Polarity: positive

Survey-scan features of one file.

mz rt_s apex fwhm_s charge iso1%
137.960 516 4.3e0 3 - -
102.005 516 4.1e0 4 - -
139.985 517 2.1e1 2 - -
140.998 517 9.1e0 6 - -
101.068 517 7.1e0 3 - -
184.985 518 1.3e1 4 - -
130.006 518 8.1e0 9 - -
170.965 518 3.0e0 4 - -
127.958 519 4.1e0 5 - -
158.002 519 2.0e1 4 - -
141.958 521 4.0e1 4 - -
169.978 521 1.8e1 5 - -
114.970 521 1.2e1 5 - -
167.988 521 5.1e0 4 - -
139.029 521 5.1e0 4 - -
101.506 521 4.1e0 4 - -
204.970 521 7.0e0 3 - -
262.880 521 5.7e0 2 - -
182.985 522 1.5e1 10 - -
111.518 522 1.1e1 5 - -
485.304 522 7.1e0 4 - -
148.974 522 4.1e0 5 - -
201.007 522 4.1e0 5 - -
151.973 522 3.0e0 5 - -
130.013 522 1.0e1 8 - -
110.522 522 8.1e0 4 - -
100.508 523 2.5e1 16 - -
158.006 523 2.1e1 4 - -
145.937 523 1.9e1 3 - -
154.989 524 2.2e1 4 - -
184.986 524 1.2e1 5 - -
142.991 524 7.1e0 3 - -
127.969 524 6.1e0 6 - -
169.975 525 1.7e1 5 - -
102.022 525 6.1e0 5 - -
139.990 525 1.8e1 3 - -
158.000 525 1.6e1 7 - -
117.936 525 9.9e0 4 - -
275.890 525 8.1e0 5 - -
102.510 525 3.0e0 4 - -
143.957 526 1.8e1 5 - -
111.984 526 2.6e1 14 - -
313.266 527 6.1e0 3 - -
111.519 527 1.6e1 4 - -
337.267 528 1.0e1 5 - -
274.876 528 4.1e0 5 - -
165.986 528 6.1e0 5 - -
142.995 528 5.1e0 3 - -
485.272 529 9.1e0 4 - -
154.992 530 2.0e1 4 - -
221.162 530 4.1e0 4 - -
147.946 530 3.0e0 4 - -
115.969 531 1.6e1 3 - -
111.522 531 1.8e1 5 - -
100.009 531 7.1e0 9 - -
467.278 532 1.0e1 4 1 29
112.519 532 1.0e1 4 - -
101.510 532 4.1e0 12 - -
260.875 532 4.1e0 4 - -
241.884 534 2.2e1 8 - -
141.959 535 4.1e1 8 - -
169.981 535 1.7e1 6 - -
159.961 535 1.6e1 4 - -
139.990 535 1.9e1 11 - -
239.883 535 3.0e0 4 - -
130.008 536 1.2e1 4 - -
171.992 537 1.5e1 11 - -
101.006 537 4.1e0 7 - -
258.885 537 1.0e1 4 - -
114.975 537 1.0e1 4 - -
184.986 538 1.5e1 6 - -
182.982 538 1.5e1 3 - -
102.128 538 5.3e0 5 - -
275.193 538 1.3e1 4 - -
153.982 539 9.1e0 4 - -
126.958 540 7.1e0 5 - -
158.001 540 1.6e1 9 - -
149.017 540 6.4e0 6 - -
433.237 541 4.2e1 4 - -
486.100 541 3.4e1 2 - -
425.138 541 2.1e1 4 - -
282.110 541 5.1e0 2 - -
115.964 542 1.9e1 14 - -
241.877 542 1.8e1 3 - -
487.093 542 1.6e1 6 - -
267.122 542 3.6e1 6 - -
143.960 542 1.7e1 7 - -
791.384 542 1.4e1 3 - -
130.009 542 7.1e0 9 - -
435.254 542 4.1e0 4 - -
262.898 542 3.0e0 4 - -
281.103 543 1.6e1 6 - -
122.066 543 5.1e0 9 - -
113.010 543 8.1e0 3 - -
148.967 543 6.1e0 4 - -
471.249 543 6.1e0 7 - -
147.963 543 5.1e0 3 - -
139.953 543 4.8e0 5 - -
101.073 544 7.1e0 4 - -
138.978 544 6.3e0 3 - -
100.011 544 6.1e0 4 - -
171.990 544 1.6e1 3 - -
140.994 544 8.1e0 2 - -
129.956 544 3.0e0 5 - -
100.508 545 2.0e1 7 - -
112.962 545 1.5e1 4 - -
221.039 545 7.1e0 6 - -
141.963 546 4.2e1 10 - -
419.232 546 3.6e1 17 - -
112.519 546 1.1e1 11 - -
121.066 547 2.9e1 4 - -
172.000 547 1.7e1 4 - -
143.039 547 7.1e0 3 - -
131.967 548 6.1e0 6 - -
124.962 548 3.0e0 3 - -
154.987 548 1.7e1 8 - -
145.926 548 1.1e1 5 - -
140.992 548 9.1e0 4 - -
139.989 549 2.0e1 12 - -
126.952 549 6.1e0 4 - -
106.068 549 4.1e0 5 - -
467.257 549 1.7e1 8 - -
108.960 550 4.1e0 3 - -
100.506 550 2.5e1 5 - -
389.190 550 2.1e1 5 - -
487.253 550 6.1e0 5 - -
466.217 551 2.0e1 4 - -
171.995 551 1.1e1 3 - -
245.082 551 3.0e0 4 - -
169.977 551 1.9e1 5 - -
158.001 551 1.5e1 5 - -
489.105 551 1.0e1 5 - -
147.070 552 6.1e0 4 - -
111.984 553 1.9e1 6 - -
149.031 553 8.6e0 6 - -
182.187 553 3.0e0 4 - -
275.206 553 3.0e0 3 - -
267.130 554 2.0e1 4 - -
121.066 555 2.5e1 9 - -
142.963 555 7.1e0 4 - -
388.921 555 5.1e0 5 - -
106.076 556 8.1e0 6 - -
433.255 556 2.9e1 5 - -
141.963 557 3.9e1 5 - -
111.981 557 2.1e1 4 - -
475.250 557 1.5e1 9 - -
102.094 557 7.1e0 5 - -
488.242 557 6.1e0 6 - -
100.017 557 6.1e0 4 - -
114.971 558 1.2e1 3 - -
110.521 558 8.1e0 6 - -
111.524 558 1.4e1 6 - -
112.957 558 1.2e1 3 - -
119.963 558 3.0e0 4 - -
100.006 559 9.3e0 4 - -
182.984 559 1.6e1 4 - -
303.885 559 1.1e1 5 - -
116.969 559 4.1e0 3 - -
184.978 560 1.6e1 4 - -
145.929 560 1.5e1 4 - -
149.961 560 1.0e1 4 - -
141.960 561 3.9e1 6 - -
154.991 562 1.8e1 5 - -
101.066 562 6.4e0 5 - -
111.519 562 2.0e1 9 - -
199.988 562 7.1e0 6 - -
277.174 562 5.1e0 5 - -
223.060 562 3.0e0 5 - -
148.962 562 3.0e0 5 - -
116.976 562 3.0e0 7 - -
102.037 563 4.6e0 7 - -
156.973 563 1.4e1 3 - -
114.981 563 7.1e0 4 - -
114.014 563 5.1e0 9 - -
145.920 565 6.4e0 3 - -
112.519 566 1.8e1 5 - -
130.012 566 1.3e1 6 - -
143.961 567 1.8e1 4 - -
184.978 567 1.5e1 4 - -
165.988 567 6.1e0 2 - -
138.973 567 4.1e0 4 - -
241.890 568 1.5e1 6 - -
147.975 568 6.3e0 3 - -
258.882 569 9.1e0 5 - -
101.511 569 5.1e0 3 - -
113.013 569 1.4e1 3 - -
139.987 570 2.9e1 15 - -
167.979 570 5.1e0 4 - -
195.906 570 3.0e0 3 - -
130.003 570 6.5e0 6 - -
111.983 571 2.1e1 5 - -
165.979 571 8.1e0 6 - -
169.982 572 1.7e1 6 - -
112.951 572 1.0e1 7 - -
113.018 572 1.0e1 7 - -
144.981 572 5.1e0 6 - -
127.965 572 4.1e0 4 - -
100.012 572 1.3e1 9 - -
101.011 572 4.1e0 6 - -
100.950 572 4.1e0 5 - -
